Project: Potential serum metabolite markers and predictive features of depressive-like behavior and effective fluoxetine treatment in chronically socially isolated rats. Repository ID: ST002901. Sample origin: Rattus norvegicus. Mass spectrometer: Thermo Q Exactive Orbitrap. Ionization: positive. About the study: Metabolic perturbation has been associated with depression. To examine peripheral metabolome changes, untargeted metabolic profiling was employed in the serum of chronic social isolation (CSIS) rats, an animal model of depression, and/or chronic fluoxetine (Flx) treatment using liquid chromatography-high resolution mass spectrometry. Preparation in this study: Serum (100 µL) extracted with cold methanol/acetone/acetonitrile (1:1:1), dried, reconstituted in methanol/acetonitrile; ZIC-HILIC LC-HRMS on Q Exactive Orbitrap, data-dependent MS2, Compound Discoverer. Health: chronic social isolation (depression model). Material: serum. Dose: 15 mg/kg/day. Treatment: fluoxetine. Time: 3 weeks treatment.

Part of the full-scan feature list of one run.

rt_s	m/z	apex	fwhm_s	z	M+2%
942	142.1166	3.0e4	154	-	-
942	242.1127	2.7e4	17	-	-
945	104.1068	1.4e6	20	-	-
945	61.0398	9.0e5	128	-	-
945	190.1375	3.7e5	23	-	-
945	210.1209	2.9e5	13	-	-
945	170.1284	1.3e5	17	-	-
945	171.1124	8.4e4	13	-	-
945	196.1052	6.2e4	10	-	-
945	190.1314	6.2e4	20	-	-
945	153.1019	5.0e4	17	-	-
945	172.1077	4.4e4	17	-	-
945	86.0234	2.9e4	138	-	-
945	96.0572	2.4e4	33	-	-
945	160.0755	2.3e4	26	-	-
948	203.1387	9.6e5	13	-	-
948	205.1543	9.9e4	17	-	-
948	164.9202	5.8e4	20	-	-
948	140.1067	3.4e4	112	-	-
948	170.1172	3.1e4	69	-	-
948	307.1603	3.0e4	20	-	-
948	210.0570	2.6e4	105	-	-
948	546.3508	2.5e4	36	-	-
952	170.0843	7.9e4	13	-	-
952	299.1340	7.0e4	13	-	-
952	239.1384	3.7e4	13	-	-
952	170.0810	3.4e4	23	-	-
952	84.0610	2.5e4	36	-	-
955	90.0548	1.4e6	69	-	-
955	192.0739	9.5e5	13	1	-
955	276.1547	8.2e5	13	1	-
955	114.0660	7.0e5	53	-	-
955	104.0704	3.4e5	445	-	-
955	204.1339	3.1e5	13	-	-
955	109.0759	1.8e5	16	-	-
955	205.1179	1.8e5	17	-	-
955	144.1129	1.7e5	13	-	-
955	214.0559	1.7e5	13	-	-
955	171.0897	1.5e5	16	-	-
955	119.1177	1.3e5	16	-	-
